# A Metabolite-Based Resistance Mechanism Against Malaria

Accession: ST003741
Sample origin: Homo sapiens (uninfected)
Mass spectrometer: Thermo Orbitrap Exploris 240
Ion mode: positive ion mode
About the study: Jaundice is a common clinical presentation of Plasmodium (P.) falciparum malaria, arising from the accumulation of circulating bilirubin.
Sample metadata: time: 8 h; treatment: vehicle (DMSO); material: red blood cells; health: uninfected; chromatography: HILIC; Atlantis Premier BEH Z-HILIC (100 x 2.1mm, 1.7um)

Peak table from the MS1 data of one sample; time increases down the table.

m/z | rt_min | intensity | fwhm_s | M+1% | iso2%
258.1696 | 0.92 | 4.0e5 | 4 | - | -
170.1173 | 0.92 | 3.7e5 | 4 | - | -
347.1232 | 0.92 | 3.7e5 | 3 | - | -
139.1227 | 0.92 | 3.6e5 | 4 | - | -
125.1071 | 0.92 | 3.6e5 | 5 | - | -
186.2213 | 0.92 | 3.6e5 | 5 | - | -
287.0803 | 0.92 | 3.5e5 | 7 | - | -
328.2324 | 0.92 | 3.4e5 | 6 | - | -
202.1799 | 0.92 | 3.2e5 | 5 | - | -
267.1797 | 0.92 | 3.0e5 | 3 | - | -
391.1493 | 0.92 | 2.9e5 | 4 | - | -
272.2579 | 0.92 | 2.7e5 | 3 | - | -
363.1543 | 0.92 | 2.7e5 | 4 | - | -
214.1071 | 0.92 | 2.5e5 | 4 | - | -
122.0962 | 0.92 | 2.4e5 | 7 | - | -
594.3756 | 0.92 | 2.3e5 | 4 | - | -
379.1493 | 0.92 | 2.2e5 | 3 | - | -
200.0915 | 0.92 | 1.8e5 | 3 | - | -
188.1277 | 0.92 | 1.8e5 | 5 | - | -
222.1485 | 0.92 | 1.7e5 | 4 | - | -
272.1852 | 0.92 | 1.6e5 | 7 | - | -
542.2072 | 0.92 | 1.6e5 | 4 | - | -
208.1328 | 0.92 | 1.5e5 | 4 | - | -
202.1425 | 0.92 | 9.7e4 | 8 | - | -
210.0757 | 0.92 | 8.6e4 | 5 | - | -
190.9791 | 0.93 | 5.0e5 | 4 | - | -
184.1442 | 0.93 | 3.7e5 | 3 | - | -
186.9807 | 0.93 | 3.4e5 | 7 | - | -
192.9759 | 0.93 | 2.8e5 | 4 | - | -
149.9525 | 0.93 | 2.5e5 | 3 | - | -
203.1082 | 0.93 | 2.4e5 | 3 | - | -
181.9879 | 0.93 | 1.5e5 | 6 | - | -
184.0730 | 0.93 | 1.4e5 | 4 | - | -
153.9482 | 0.93 | 1.3e5 | 3 | - | -
182.9848 | 0.93 | 1.0e5 | 6 | - | -
151.0350 | 0.93 | 9.9e4 | 7 | - | -
151.0962 | 0.95 | 5.7e5 | 11 | - | -
185.9831 | 0.95 | 4.9e5 | 7 | - | -
102.1275 | 0.95 | 3.2e5 | 16 | - | -
100.1118 | 0.95 | 2.8e5 | 11 | - | -
168.1227 | 0.95 | 2.3e5 | 9 | - | -
225.1264 | 0.95 | 1.1e5 | 7 | - | -
118.1224 | 0.95 | 9.9e4 | 6 | - | -
138.0911 | 0.95 | 8.1e4 | 6 | - | -
140.9955 | 0.95 | 7.4e4 | 6 | - | -
156.1129 | 0.95 | 6.7e4 | 7 | - | -
137.0456 | 0.95 | 6.0e4 | 17 | - | -
97.0758 | 0.97 | 3.4e5 | 12 | - | -
118.0860 | 0.97 | 3.3e5 | 16 | 7 | -
83.0602 | 0.97 | 3.2e5 | 67 | 5 | -
189.0520 | 0.97 | 1.4e5 | 8 | - | -
98.0710 | 0.97 | 8.9e4 | 5 | - | -
69.0446 | 0.97 | 6.2e4 | 19 | - | -
173.0781 | 0.98 | 4.5e5 | 8 | - | -
90.0911 | 0.98 | 1.3e5 | 21 | - | -
150.0547 | 1.00 | 4.7e5 | 9 | 10 | -
243.1825 | 1.01 | 6.9e4 | 8 | 35 | -
196.1539 | 1.04 | 1.4e5 | 7 | - | -
240.1609 | 1.04 | 7.7e4 | 7 | - | -
80.0493 | 1.06 | 3.4e5 | 10 | 6 | -
128.1432 | 1.06 | 5.9e4 | 10 | - | -
232.1539 | 1.07 | 3.4e5 | 8 | 12 | -
97.0394 | 1.07 | 2.8e5 | 14 | 4 | -
175.0862 | 1.07 | 1.9e5 | 5 | - | -
388.3164 | 1.14 | 6.5e4 | 33 | 25 | -
83.0602 | 1.17 | 2.1e5 | 19 | - | -
113.1071 | 1.20 | 2.6e5 | 31 | - | -
115.1227 | 1.20 | 1.5e5 | 19 | - | -
139.1227 | 1.20 | 1.4e5 | 18 | 12 | -
375.3211 | 1.23 | 3.1e5 | 19 | - | -
343.3313 | 1.24 | 8.3e4 | 26 | - | -
460.2685 | 1.28 | 2.2e5 | 9 | 31 | -
708.5102 | 1.31 | 4.2e5 | 23 | - | -
74.0972 | 1.31 | 1.1e5 | 5 | - | -
305.3027 | 1.37 | 4.2e5 | 25 | 12 | -
310.2219 | 1.37 | 1.3e5 | 6 | - | -
625.1772 | 1.37 | 6.4e4 | 12 | 35 | -
709.5136 | 1.38 | 1.9e5 | 23 | 27 | -
332.1382 | 1.38 | 1.4e5 | 15 | - | -
476.3059 | 1.38 | 1.1e5 | 11 | 27 | -
352.2324 | 1.38 | 9.1e4 | 21 | - | -
322.2582 | 1.38 | 6.3e4 | 27 | - | -
144.9819 | 1.40 | 2.8e5 | 9 | - | -
388.2536 | 1.40 | 2.4e5 | 13 | 17 | 14
432.2797 | 1.40 | 1.7e5 | 13 | 22 | -
146.9801 | 1.40 | 1.2e5 | 10 | - | -
228.2682 | 1.40 | 1.1e5 | 20 | 19 | -
364.3416 | 1.40 | 1.0e5 | 31 | - | -
214.2526 | 1.40 | 8.7e4 | 9 | - | -
378.3572 | 1.40 | 6.4e4 | 23 | - | -
212.0914 | 1.42 | 4.1e5 | 4 | - | -
344.2274 | 1.42 | 4.1e5 | 12 | 15 | -
283.1747 | 1.42 | 3.3e5 | 6 | 12 | -
393.1651 | 1.42 | 3.0e5 | 4 | 18 | -
198.0758 | 1.42 | 2.7e5 | 4 | - | -
328.2324 | 1.42 | 2.7e5 | 6 | 17 | -
287.0804 | 1.42 | 2.0e5 | 17 | - | -
253.2635 | 1.42 | 1.3e5 | 20 | - | -
360.3620 | 1.42 | 1.2e5 | 25 | - | -
326.3776 | 1.42 | 7.3e4 | 25 | - | -
277.1044 | 1.43 | 4.5e5 | 4 | - | -
167.1540 | 1.43 | 4.3e5 | 4 | 13 | -
170.1173 | 1.43 | 4.2e5 | 4 | - | -
261.1305 | 1.43 | 4.2e5 | 4 | - | -
654.1317 | 1.43 | 3.9e5 | 4 | 49 | 34
619.1627 | 1.43 | 3.2e5 | 5 | 30 | -
315.1335 | 1.43 | 2.9e5 | 6 | 14 | -
188.1279 | 1.43 | 2.9e5 | 4 | - | -
328.2133 | 1.43 | 1.4e5 | 5 | - | -
242.1020 | 1.43 | 1.2e5 | 3 | - | -
520.3318 | 1.43 | 9.9e4 | 14 | - | -
316.2477 | 1.43 | 9.6e4 | 4 | - | -
528.2334 | 1.43 | 9.0e4 | 5 | - | -
326.2169 | 1.43 | 9.0e4 | 8 | 34 | -
296.2063 | 1.43 | 9.0e4 | 4 | - | -
269.2584 | 1.43 | 8.3e4 | 4 | - | -
342.2117 | 1.43 | 8.2e4 | 5 | - | -
356.2276 | 1.43 | 7.6e4 | 4 | - | -
340.2324 | 1.43 | 7.0e4 | 4 | - | -
312.2014 | 1.43 | 6.9e4 | 6 | - | -
181.1697 | 1.43 | 6.8e4 | 5 | - | -
228.2319 | 1.43 | 6.3e4 | 6 | - | -
358.2947 | 1.43 | 6.2e4 | 4 | - | -
89.0594 | 1.45 | 1.1e5 | 5 | - | -
212.1490 | 1.46 | 5.5e5 | 5 | 11 | -
217.1044 | 1.46 | 5.0e5 | 5 | - | -
233.0783 | 1.46 | 4.8e5 | 5 | - | -
133.0857 | 1.46 | 1.7e5 | 6 | - | -
177.1119 | 1.46 | 1.4e5 | 5 | - | -
283.1906 | 1.46 | 1.2e5 | 6 | - | -
68.4642 | 1.46 | 1.1e5 | 3 | - | -
182.1900 | 1.46 | 1.1e5 | 13 | - | -
230.2476 | 1.46 | 7.5e4 | 8 | - | -
448.3626 | 1.46 | 6.1e4 | 22 | - | -
284.1872 | 1.48 | 5.1e5 | 5 | - | -
261.1113 | 1.48 | 6.7e4 | 4 | - | -
298.1856 | 1.49 | 8.3e4 | 8 | - | -
288.2166 | 1.51 | 1.6e5 | 4 | - | -
526.4305 | 1.51 | 1.2e5 | 150 | - | -
512.4148 | 1.51 | 1.1e5 | 71 | - | -
391.1495 | 1.52 | 2.1e5 | 5 | - | -
697.2107 | 1.52 | 1.9e5 | 5 | 43 | 34
482.4044 | 1.52 | 1.7e5 | 25 | 27 | -
77.1325 | 1.52 | 1.3e5 | 4 | - | -
468.3887 | 1.52 | 1.2e5 | 229 | - | -
404.3113 | 1.52 | 9.2e4 | 5 | - | -
223.9434 | 1.52 | 8.6e4 | 10 | - | -
614.4825 | 1.52 | 7.2e4 | 27 | - | -
144.0653 | 1.52 | 6.9e4 | 126 | - | -
76.0391 | 1.54 | 5.6e5 | 9 | - | -
661.2335 | 1.54 | 3.7e5 | 5 | 38 | -
90.0547 | 1.54 | 2.6e5 | 11 | - | -
341.2429 | 1.54 | 1.7e5 | 6 | - | -
452.3938 | 1.54 | 1.2e5 | 91 | - | -
496.4199 | 1.54 | 1.0e5 | 34 | - | -
408.3677 | 1.54 | 1.0e5 | 230 | - | -
735.2691 | 1.54 | 9.2e4 | 5 | - | -
246.2424 | 1.54 | 7.3e4 | 4 | - | -
259.1226 | 1.54 | 7.2e4 | 15 | - | -
540.4462 | 1.54 | 6.1e4 | 47 | - | -
669.1784 | 1.55 | 4.3e5 | 6 | 30 | 27
363.1180 | 1.55 | 3.4e5 | 3 | - | -
286.2007 | 1.55 | 3.1e5 | 4 | - | -
661.1733 | 1.55 | 3.0e5 | 10 | 34 | -
617.2112 | 1.55 | 1.8e5 | 7 | - | -
68.6873 | 1.55 | 1.8e5 | 8 | - | -
68.2427 | 1.55 | 1.7e5 | 7 | - | -
424.3626 | 1.55 | 1.6e5 | 203 | - | -
154.0451 | 1.55 | 1.5e5 | 10 | - | -
407.1443 | 1.55 | 1.4e5 | 4 | - | -
803.2963 | 1.55 | 1.4e5 | 6 | - | -
655.2071 | 1.55 | 1.3e5 | 6 | 27 | -
660.1656 | 1.55 | 1.0e5 | 7 | - | -
698.1421 | 1.55 | 9.4e4 | 6 | - | -
556.4412 | 1.55 | 8.8e4 | 38 | - | -
698.0904 | 1.55 | 8.5e4 | 8 | - | -
94.0649 | 1.55 | 8.0e4 | 7 | - | -
157.0346 | 1.55 | 7.9e4 | 6 | - | -
298.2736 | 1.55 | 7.7e4 | 9 | - | -
705.2430 | 1.55 | 7.5e4 | 8 | - | -
664.1603 | 1.55 | 7.4e4 | 10 | - | -
674.2167 | 1.55 | 6.8e4 | 16 | - | -
244.1904 | 1.55 | 6.4e4 | 51 | - | -
154.2956 | 1.55 | 6.0e4 | 6 | - | -
168.1227 | 1.57 | 4.5e5 | 4 | - | -
175.0862 | 1.57 | 4.1e5 | 4 | - | -
139.1227 | 1.57 | 3.2e5 | 4 | - | -
697.1889 | 1.57 | 3.1e5 | 4 | - | -
173.0781 | 1.57 | 3.1e5 | 6 | - | -
379.1494 | 1.57 | 2.8e5 | 4 | - | -
189.0520 | 1.57 | 2.5e5 | 3 | - | -
409.1595 | 1.57 | 2.5e5 | 4 | - | -
316.2112 | 1.57 | 2.4e5 | 4 | - | -
120.0475 | 1.57 | 2.0e5 | 5 | - | -
274.2008 | 1.57 | 1.9e5 | 4 | - | -
61.0476 | 1.57 | 1.6e5 | 4 | - | -
219.1738 | 1.57 | 1.6e5 | 6 | - | -
166.0859 | 1.57 | 1.6e5 | 5 | - | -
77.2441 | 1.57 | 1.6e5 | 5 | - | -
363.1544 | 1.57 | 1.4e5 | 4 | - | -
182.0807 | 1.57 | 1.3e5 | 5 | - | -
198.0756 | 1.57 | 1.3e5 | 3 | - | -
675.2116 | 1.57 | 1.2e5 | 16 | - | -
570.4565 | 1.57 | 1.2e5 | 39 | - | -
272.1853 | 1.57 | 1.1e5 | 3 | - | -
226.1798 | 1.57 | 8.3e4 | 11 | - | -
332.2425 | 1.57 | 7.4e4 | 5 | - | -
185.1645 | 1.57 | 6.9e4 | 7 | - | -
785.2479 | 1.57 | 6.9e4 | 4 | - | -
288.2529 | 1.57 | 6.8e4 | 19 | - | -
152.0704 | 1.57 | 5.9e4 | 10 | - | -
487.3514 | 1.58 | 4.9e5 | 4 | - | -
530.4019 | 1.58 | 3.9e5 | 4 | - | -
128.1431 | 1.58 | 3.7e5 | 3 | - | -
518.3215 | 1.58 | 2.8e5 | 3 | - | -
483.3266 | 1.58 | 2.1e5 | 3 | - | -
706.2184 | 1.58 | 1.6e5 | 13 | 41 | -
508.3384 | 1.58 | 1.6e5 | 3 | - | -
454.3281 | 1.58 | 1.5e5 | 3 | - | -
720.2338 | 1.58 | 1.4e5 | 12 | 43 | -
483.3630 | 1.58 | 1.4e5 | 3 | - | -
676.2150 | 1.58 | 9.8e4 | 7 | - | -
682.1676 | 1.58 | 9.2e4 | 14 | 54 | -
584.4718 | 1.58 | 5.9e4 | 10 | - | -
616.2088 | 1.60 | 4.0e5 | 13 | 25 | -
616.1492 | 1.60 | 3.7e5 | 13 | - | -
122.0962 | 1.60 | 1.5e5 | 204 | - | -
660.2124 | 1.60 | 1.3e5 | 12 | 31 | -
168.0652 | 1.62 | 4.6e5 | 4 | - | -
114.0660 | 1.62 | 2.7e5 | 22 | - | -
194.1172 | 1.62 | 1.5e5 | 13 | - | -
690.1084 | 1.62 | 1.4e5 | 40 | - | -
319.1217 | 1.62 | 1.2e5 | 5 | - | -
125.1071 | 1.62 | 6.9e4 | 13 | - | -
439.3814 | 1.62 | 6.2e4 | 31 | - | -
84.0805 | 1.63 | 1.5e5 | 32 | - | -
674.1342 | 1.63 | 1.3e5 | 45 | - | -
176.1278 | 1.63 | 7.3e4 | 4 | - | -
346.2219 | 1.63 | 6.5e4 | 29 | - | -
722.1181 | 1.63 | 6.2e4 | 41 | - | -
190.1434 | 1.65 | 2.1e5 | 3 | - | -
146.1537 | 1.65 | 1.7e5 | 6 | - | -
306.1477 | 1.65 | 8.0e4 | 5 | - | -
139.0499 | 1.66 | 6.3e5 | 5 | - | -
651.1443 | 1.66 | 3.6e5 | 39 | 35 | 26
121.0394 | 1.66 | 8.2e4 | 5 | - | -
83.0601 | 1.68 | 2.7e5 | 9 | - | -
61.0476 | 1.68 | 1.7e5 | 48 | - | -
188.1642 | 1.69 | 9.3e4 | 6 | - | -
691.1119 | 1.69 | 6.8e4 | 24 | - | -
675.1373 | 1.69 | 6.7e4 | 34 | - | -
169.0685 | 1.72 | 3.7e5 | 4 | - | -
132.1017 | 1.72 | 2.7e5 | 27 | 6 | -
697.2099 | 1.72 | 6.6e4 | 41 | 61 | -
76.0391 | 1.74 | 3.5e5 | 43 | - | -
835.2855 | 1.74 | 1.4e5 | 6 | 57 | -
102.1275 | 1.75 | 3.8e5 | 9 | 8 | -
692.1053 | 1.75 | 6.1e4 | 22 | 45 | -
184.9852 | 1.78 | 2.0e5 | 25 | - | -
88.1119 | 1.78 | 7.1e4 | 6 | - | -
83.0602 | 1.80 | 2.7e5 | 9 | - | -
168.0603 | 1.80 | 7.5e4 | 7 | - | -
783.2335 | 1.83 | 4.8e5 | 14 | 44 | 14
118.1224 | 1.83 | 1.1e5 | 7 | - | -
200.0914 | 1.83 | 9.7e4 | 7 | - | -
180.0808 | 1.85 | 3.1e5 | 5 | - | -
212.0722 | 1.85 | 1.6e5 | 14 | - | -
111.0914 | 1.86 | 3.1e5 | 26 | 8 | -
358.2066 | 1.88 | 7.2e4 | 10 | - | -
132.1017 | 1.89 | 2.2e5 | 94 | - | -
194.1172 | 1.89 | 2.0e5 | 24 | - | -
184.0965 | 1.89 | 1.4e5 | 10 | - | -
168.0691 | 1.91 | 9.1e4 | 12 | - | -
169.0686 | 1.92 | 6.5e5 | 6 | - | -
114.0660 | 1.92 | 2.3e5 | 7 | - | -
83.0602 | 1.94 | 2.6e5 | 7 | - | -
97.0758 | 1.94 | 1.0e5 | 5 | - | -
230.0954 | 1.97 | 9.0e4 | 13 | - | -
420.3313 | 1.97 | 6.2e4 | 79 | - | -
83.0602 | 2.00 | 2.6e5 | 6 | - | -
314.1804 | 2.00 | 1.6e5 | 13 | - | -
118.0860 | 2.02 | 2.1e5 | 31 | - | -
79.0219 | 2.02 | 1.9e5 | 6 | - | -
266.1383 | 2.02 | 1.5e5 | 9 | - | -
160.1078 | 2.05 | 8.5e4 | 7 | - | -
322.1426 | 2.05 | 7.9e4 | 10 | - | -
116.1068 | 2.06 | 8.9e4 | 11 | - | -
97.0758 | 2.08 | 2.0e5 | 18 | - | -
267.1450 | 2.08 | 6.5e4 | 11 | - | -
244.1540 | 2.09 | 3.0e5 | 10 | - | -
194.1172 | 2.09 | 2.0e5 | 7 | - | -
171.1489 | 2.11 | 3.0e5 | 34 | - | -
353.0473 | 2.11 | 9.3e4 | 8 | 26 | -
692.1849 | 2.12 | 2.0e5 | 7 | 41 | -
274.1392 | 2.16 | 7.2e4 | 12 | - | -
118.0861 | 2.17 | 2.1e5 | 7 | 7 | -
100.1119 | 2.17 | 1.7e5 | 56 | - | -
616.2087 | 2.17 | 1.2e5 | 18 | - | -
135.1028 | 2.17 | 6.7e4 | 9 | - | -
380.2555 | 2.17 | 6.6e4 | 19 | 24 | -
194.1173 | 2.19 | 1.9e5 | 6 | - | -
111.0915 | 2.20 | 2.6e5 | 12 | - | -
121.0759 | 2.20 | 7.5e4 | 8 | - | -
152.0704 | 2.25 | 3.1e5 | 16 | - | -
275.1099 | 2.25 | 9.9e4 | 14 | - | -
270.1545 | 2.25 | 8.2e4 | 14 | - | -
120.0653 | 2.26 | 1.6e5 | 9 | - | -
253.1279 | 2.26 | 7.8e4 | 15 | - | -
298.1856 | 2.28 | 9.0e4 | 17 | - | -
281.1048 | 2.32 | 2.5e5 | 11 | 17 | 37
347.1233 | 2.32 | 1.9e5 | 13 | 17 | -
136.0616 | 2.34 | 5.1e5 | 12 | 6 | -
139.0500 | 2.37 | 1.4e5 | 8 | - | -
192.1591 | 2.39 | 7.6e4 | 16 | - | -
83.0602 | 2.40 | 2.8e5 | 23 | - | -
79.0220 | 2.43 | 7.9e4 | 5 | - | -
171.1489 | 2.45 | 2.8e5 | 11 | - | -
268.1037 | 2.45 | 7.3e4 | 71 | - | -
208.1329 | 2.46 | 1.8e5 | 15 | - | -
118.0861 | 2.49 | 2.6e5 | 19 | 8 | -
200.0849 | 2.51 | 3.3e5 | 10 | 11 | -
137.0416 | 2.52 | 1.3e5 | 4 | - | -
196.9833 | 2.52 | 7.5e4 | 11 | - | -
130.1588 | 2.54 | 2.6e5 | 39 | - | -
181.0094 | 2.54 | 7.9e4 | 20 | - | -
194.1172 | 2.57 | 2.0e5 | 9 | - | -
175.9984 | 2.57 | 6.9e4 | 15 | - | -
311.0397 | 2.59 | 1.3e5 | 15 | 18 | -
137.0421 | 2.60 | 3.7e5 | 6 | - | -
137.0501 | 2.60 | 1.5e5 | 13 | 11 | 30
195.0986 | 2.60 | 1.0e5 | 15 | - | -
465.0416 | 2.60 | 7.0e4 | 9 | - | -
160.0245 | 2.60 | 7.0e4 | 15 | - | -
274.9266 | 2.60 | 6.7e4 | 13 | - | -
137.0382 | 2.60 | 6.4e4 | 8 | - | -
137.0673 | 2.60 | 6.4e4 | 11 | - | -
258.9526 | 2.62 | 1.3e5 | 13 | - | -
137.0512 | 2.62 | 1.3e5 | 6 | 12 | 44
118.0861 | 2.63 | 2.5e5 | 16 | - | -
274.0812 | 2.63 | 7.8e4 | 12 | - | -
212.0486 | 2.63 | 6.6e4 | 11 | - | -
355.0629 | 2.65 | 4.9e5 | 12 | 22 | 7
83.0602 | 2.65 | 3.2e5 | 17 | - | -
163.1227 | 2.65 | 2.3e5 | 6 | - | -
231.0836 | 2.65 | 1.1e5 | 14 | - | -
466.3017 | 2.65 | 6.4e4 | 19 | - | -
162.1293 | 2.66 | 1.2e5 | 15 | - | -
251.1387 | 2.68 | 1.8e5 | 14 | - | -
265.1179 | 2.68 | 1.7e5 | 14 | 17 | -
375.0089 | 2.68 | 7.2e4 | 13 | - | -
94.0649 | 2.69 | 3.9e5 | 5 | - | -
276.1008 | 2.73 | 5.8e5 | 16 | 14 | 5
302.1957 | 2.73 | 6.7e4 | 20 | - | -
158.1537 | 2.74 | 1.7e5 | 18 | - | -
160.1137 | 2.74 | 1.2e5 | 11 | - | -
254.1595 | 2.74 | 7.0e4 | 12 | - | -
94.0649 | 2.76 | 6.3e5 | 9 | 8 | -
209.1016 | 2.76 | 9.4e4 | 12 | - | -
337.1324 | 2.79 | 4.2e5 | 16 | 19 | 6
171.1489 | 2.79 | 3.0e5 | 43 | - | -
226.1005 | 2.79 | 2.9e5 | 16 | 10 | -
61.0395 | 2.85 | 5.1e5 | 13 | 5 | -
192.1049 | 2.85 | 6.6e4 | 17 | - | -
651.1445 | 2.87 | 1.7e5 | 14 | 42 | 34
194.1172 | 2.91 | 1.8e5 | 16 | - | -
167.0925 | 2.93 | 1.0e5 | 23 | - | -
214.1184 | 2.94 | 6.9e4 | 18 | - | -
111.0915 | 2.96 | 2.8e5 | 56 | - | -
247.1340 | 2.96 | 2.2e5 | 11 | - | -
200.0849 | 2.97 | 5.3e5 | 12 | 10 | 5
61.0476 | 2.97 | 1.9e5 | 62 | - | -
247.1320 | 2.97 | 9.8e4 | 7 | - | -
246.1868 | 2.99 | 1.0e5 | 18 | 24 | -
194.1172 | 3.00 | 1.9e5 | 7 | - | -
863.3151 | 3.00 | 9.5e4 | 16 | - | -
247.1371 | 3.02 | 3.5e5 | 13 | - | -
218.1311 | 3.03 | 7.9e4 | 10 | - | -
247.1265 | 3.03 | 7.3e4 | 10 | - | -
247.1521 | 3.05 | 3.2e5 | 17 | 13 | -
862.3116 | 3.05 | 1.8e5 | 16 | - | -
170.0598 | 3.05 | 6.4e4 | 14 | - | -
85.0758 | 3.05 | 6.1e4 | 20 | - | -
245.1281 | 3.06 | 6.3e5 | 16 | - | -
114.0660 | 3.06 | 3.0e5 | 68 | - | -
493.2801 | 3.06 | 1.9e5 | 11 | 33 | -
291.1335 | 3.06 | 1.3e5 | 15 | - | -
269.1256 | 3.08 | 3.3e5 | 15 | 22 | -
291.1811 | 3.08 | 1.3e5 | 13 | 21 | -
130.0642 | 3.08 | 6.6e4 | 10 | - | -
285.0995 | 3.10 | 2.3e5 | 15 | - | -
61.7863 | 3.10 | 8.7e4 | 17 | - | -
201.1383 | 3.11 | 4.3e5 | 17 | 15 | -
305.1967 | 3.11 | 3.5e5 | 15 | 21 | -
248.1413 | 3.11 | 2.9e5 | 17 | 25 | -
276.1801 | 3.11 | 1.9e5 | 19 | - | -
247.1571 | 3.11 | 9.4e4 | 9 | - | -
261.1229 | 3.11 | 9.0e4 | 16 | - | -
246.1316 | 3.13 | 9.6e4 | 17 | - | -
212.1642 | 3.13 | 6.4e4 | 29 | - | -
130.0643 | 3.13 | 6.4e4 | 6 | - | -
